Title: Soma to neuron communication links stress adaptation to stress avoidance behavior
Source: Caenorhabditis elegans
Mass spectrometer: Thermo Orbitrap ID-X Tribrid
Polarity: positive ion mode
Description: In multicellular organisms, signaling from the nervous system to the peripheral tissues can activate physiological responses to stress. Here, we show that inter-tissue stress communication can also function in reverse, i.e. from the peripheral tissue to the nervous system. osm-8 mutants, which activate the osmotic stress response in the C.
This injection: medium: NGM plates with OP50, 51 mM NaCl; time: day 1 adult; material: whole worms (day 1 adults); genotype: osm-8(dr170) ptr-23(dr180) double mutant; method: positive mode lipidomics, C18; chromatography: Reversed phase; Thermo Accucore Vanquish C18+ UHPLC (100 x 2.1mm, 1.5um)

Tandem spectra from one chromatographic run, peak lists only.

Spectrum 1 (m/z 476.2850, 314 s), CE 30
x=50.8945 | I=48
x=59.0604 | I=87
x=88.1121 | I=100
x=102.1281 | I=69
x=109.1014 | I=52
x=134.8957 | I=49
x=197.0782 | I=49
x=260.8949 | I=56

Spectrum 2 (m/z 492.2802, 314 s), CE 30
x=59.8425 | I=10
x=67.4613 | I=11
x=88.1121 | I=20
x=93.4858 | I=12
x=99.0441 | I=13
x=102.1275 | I=100
x=283.5643 | I=15

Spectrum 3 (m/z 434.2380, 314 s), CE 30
x=88.1123 | I=100
x=101.0604 | I=45
x=169.0876 | I=51

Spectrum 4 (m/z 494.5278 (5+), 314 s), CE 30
x=174.6309 | I=31
x=185.9512 | I=36
x=287.4693 | I=33
x=297.7950 | I=37
x=474.5166 | I=46
x=494.5296 | I=100
x=916.7711 | I=36
x=1090.8866 | I=39
x=1487.6082 | I=38
x=1660.4478 | I=40

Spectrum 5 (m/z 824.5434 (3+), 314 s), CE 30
x=184.0731 | I=100
x=184.1691 | I=4
x=185.0761 | I=2
x=202.1078 | I=4
x=284.1862 | I=2
x=285.1822 | I=3
x=385.2701 | I=2
x=476.3162 | I=2
x=476.8203 | I=2
x=617.9052 | I=2
x=618.4154 | I=2
x=723.4806 | I=2
x=723.8174 | I=2
x=790.5327 | I=4
x=806.5438 | I=2
x=824.5414 | I=13
x=1152.7245 | I=3
x=1436.9281 | I=2

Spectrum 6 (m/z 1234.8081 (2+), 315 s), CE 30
x=184.1696 | I=31
x=202.1068 | I=10
x=285.1803 | I=8
x=385.2689 | I=13
x=467.3466 | I=7
x=668.4478 | I=5
x=942.6312 | I=5
x=1043.1786 | I=5
x=1083.7155 | I=6
x=1084.2144 | I=6
x=1184.7733 | I=7
x=1234.8137 | I=100
x=1434.9150 | I=5
x=1718.0955 | I=6
x=1719.0952 | I=6
x=2001.2825 | I=5
x=2002.2839 | I=6
x=2285.4417 | I=6

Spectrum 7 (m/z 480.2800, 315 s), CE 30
x=54.4256 | I=32
x=56.8623 | I=28
x=88.1119 | I=100
x=89.6096 | I=28
x=209.2862 | I=33
x=348.7819 | I=27
x=415.1158 | I=27

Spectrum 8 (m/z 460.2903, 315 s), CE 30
x=59.0122 | I=45
x=88.1119 | I=95
x=102.1279 | I=54
x=119.0853 | I=100
x=123.1165 | I=94
x=137.0967 | I=38
x=143.0945 | I=45
x=202.1071 | I=77
x=216.1227 | I=53

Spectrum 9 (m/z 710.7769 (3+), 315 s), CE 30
x=184.0733 | I=100
x=202.1076 | I=22
x=216.1225 | I=53
x=284.1858 | I=8
x=284.6851 | I=12
x=285.1833 | I=12
x=298.1976 | I=8
x=325.7269 | I=12
x=485.2845 | I=10
x=533.8317 | I=13
x=567.3598 | I=8
x=639.0704 | I=8
x=639.4022 | I=12
x=699.3998 | I=8
x=710.7797 | I=44
x=769.4578 | I=8
x=982.5925 | I=9
x=983.5947 | I=9

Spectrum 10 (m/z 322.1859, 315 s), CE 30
x=69.7598 | I=100
x=81.3272 | I=96
x=88.3941 | I=86
x=217.9312 | I=89

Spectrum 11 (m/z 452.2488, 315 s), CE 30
x=76.1023 | I=62
x=89.0595 | I=100
x=97.0652 | I=70
x=239.1476 | I=87

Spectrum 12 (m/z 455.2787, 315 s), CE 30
x=57.0699 | I=80
x=245.9419 | I=28
x=341.1759 | I=50
x=399.2170 | I=100
